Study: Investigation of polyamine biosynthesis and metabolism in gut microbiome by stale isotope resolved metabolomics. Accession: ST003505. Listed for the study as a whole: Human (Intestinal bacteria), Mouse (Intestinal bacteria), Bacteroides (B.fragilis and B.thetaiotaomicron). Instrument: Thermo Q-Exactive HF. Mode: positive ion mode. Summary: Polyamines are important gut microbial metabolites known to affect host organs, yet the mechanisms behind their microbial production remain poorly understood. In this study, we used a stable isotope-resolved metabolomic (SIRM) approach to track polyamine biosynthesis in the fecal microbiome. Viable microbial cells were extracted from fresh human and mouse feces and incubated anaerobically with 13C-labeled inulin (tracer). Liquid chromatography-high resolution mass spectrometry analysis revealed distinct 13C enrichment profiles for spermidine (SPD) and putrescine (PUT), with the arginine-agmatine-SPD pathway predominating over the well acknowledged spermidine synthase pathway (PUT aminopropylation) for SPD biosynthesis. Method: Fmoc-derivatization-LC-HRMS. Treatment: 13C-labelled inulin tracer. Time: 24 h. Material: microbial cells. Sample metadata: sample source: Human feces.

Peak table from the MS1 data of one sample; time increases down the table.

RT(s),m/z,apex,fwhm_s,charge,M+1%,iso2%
431,413.197,6.5e5,7,1,30,18
431,149.045,6.3e5,25,-,-,-
431,80.050,1.3e6,19,-,-,-
431,115.112,1.1e6,28,-,-,-
431,101.096,1.6e6,45,-,-,-
431,199.180,5.8e5,403,-,-,-
432,108.053,1.1e6,70,-,-,-
432,484.714,4.7e5,5,2,60,-
432,399.182,2.0e6,6,-,-,-
432,397.175,2.0e6,10,1,32,-
432,130.154,1.3e6,9,-,-,-
432,411.191,1.1e6,5,1,35,-
432,203.093,6.1e5,5,-,-,-
432,326.138,1.6e6,6,1,20,-
432,434.207,1.4e6,6,1,29,-
432,374.141,1.3e6,7,1,31,-
432,152.074,1.3e6,4,1,17,-
432,387.154,1.1e6,6,-,-,-
432,287.216,9.1e5,6,1,20,-
432,134.063,8.9e5,6,1,17,-
432,178.077,8.9e5,7,-,-,-
432,241.133,8.6e5,7,1,27,-
432,373.138,7.7e5,8,-,-,-
432,102.055,6.4e5,7,-,-,-
432,419.157,5.9e5,9,1,35,-
433,392.110,2.4e6,7,1,30,-
433,102.128,1.5e6,11,-,-,-
433,283.203,1.4e6,6,-,-,-
433,84.045,1.2e6,6,1,5,10
433,284.206,7.7e5,5,-,-,-
433,149.060,7.6e5,7,1,13,-
433,281.196,7.0e5,5,-,-,-
433,421.164,6.2e5,5,-,-,-
433,282.199,4.7e5,7,-,-,-
433,139.112,1.8e6,12,-,-,-
433,267.199,1.2e6,5,-,-,-
433,265.192,1.0e6,5,-,-,-
433,286.213,7.0e5,5,-,-,-
433,95.086,6.2e5,37,-,-,-
433,266.196,5.4e5,6,-,-,-
